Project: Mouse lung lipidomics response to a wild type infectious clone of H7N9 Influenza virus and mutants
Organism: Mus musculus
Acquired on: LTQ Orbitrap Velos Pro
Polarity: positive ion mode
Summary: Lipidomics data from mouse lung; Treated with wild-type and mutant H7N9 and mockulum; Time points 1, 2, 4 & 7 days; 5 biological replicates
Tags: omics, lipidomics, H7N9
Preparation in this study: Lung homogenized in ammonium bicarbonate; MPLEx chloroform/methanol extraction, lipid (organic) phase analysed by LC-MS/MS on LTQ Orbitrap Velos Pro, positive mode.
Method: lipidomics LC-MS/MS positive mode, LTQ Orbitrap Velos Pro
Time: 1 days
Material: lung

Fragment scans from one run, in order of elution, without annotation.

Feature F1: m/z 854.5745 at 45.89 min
184.0348:14 221.9416:52 588.3793:12 610.5350:17 633.8916:13 655.5471:22 669.6097:73 753.5824:100 767.5015:51 773.7510:16 795.6962:17 822.6088:12 836.5907:84 837.6219:21

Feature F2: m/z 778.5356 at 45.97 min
183.9754:100 388.2985:2 390.2701:3 391.3371:2 493.3210:2 534.5433:4 637.5747:25 679.4854:3 715.6344:3 719.5615:3 733.6318:2 735.5437:3 743.3055:4 760.5807:11

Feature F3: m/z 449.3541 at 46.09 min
99.0759:20 141.0668:79 142.1151:60 143.0995:18 149.0401:8 289.0076:40 290.1899:100 291.1906:99 308.2553:19 309.1909:30 313.2985:16 404.3152:11 431.4146:30 432.8634:16

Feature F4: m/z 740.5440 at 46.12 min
376.3075:2 377.2650:3 568.5198:2 599.4380:8 604.6018:1 639.3167:5 647.4393:15 677.4889:3 681.5573:3 695.4188:100 696.3927:3 722.5164:10 723.4313:2 740.5491:11

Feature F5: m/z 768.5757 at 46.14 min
95.0857:5 97.1013:2 109.1013:4 123.1169:3 184.0733:7 198.9742:33 199.9780:2 216.9850:3 239.2371:9 313.2740:15 489.2582:2 511.2405:2 512.2434:2 551.5031:100

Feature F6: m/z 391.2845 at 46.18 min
85.0627:1 113.0720:37 141.1619:1 148.9419:99 166.9174:22 233.0253:2 261.0765:22 279.0842:100 279.8769:2 293.2254:1 345.2989:2 346.2290:2 373.2951:9 374.3294:2

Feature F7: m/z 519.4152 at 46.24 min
163.0603:54 237.0823:17 281.0331:29 282.0389:18 297.0309:30 415.0571:100 416.1326:33 431.4306:17 459.3342:22 474.4693:56 500.5302:25 501.4674:70 503.1758:21 519.4103:43

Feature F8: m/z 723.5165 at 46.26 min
184.0750:7 359.3477:26 360.3131:18 364.2418:77 365.2438:63 540.5621:8 552.5768:14 582.5347:14 597.6112:30 625.5540:6 664.5387:100 665.5004:6 705.6145:44 706.5392:9

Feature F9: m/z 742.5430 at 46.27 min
184.0869:33 381.2293:5 599.6837:5 601.4656:62 612.4772:7 618.5405:6 649.4473:9 679.6277:12 683.4083:57 684.5742:10 696.5035:12 697.4586:100 724.5261:17 725.4138:12

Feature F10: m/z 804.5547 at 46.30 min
183.9953:100 221.9476:19 280.9646:4 371.0541:5 429.0994:4 445.1229:4 503.0941:7 564.3259:4 583.6399:4 605.5302:4 619.5627:9 703.4833:21 741.1907:5 786.6279:47

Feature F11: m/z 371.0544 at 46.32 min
128.9658:9 147.0236:8 195.0716:23 241.0826:9 259.1681:30 269.0322:4 294.9609:11 311.0018:12 325.2765:5 326.3615:4 328.9984:100 329.6604:5 353.1339:23 355.0838:23

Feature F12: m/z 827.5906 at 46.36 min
93.0700:2 95.0857:4 102.0552:100 109.1013:3 121.1013:3 135.1168:3 184.0733:29 243.9955:5 279.2683:11 305.9808:4 324.2899:3 644.4717:3 767.4783:2 794.4748:2
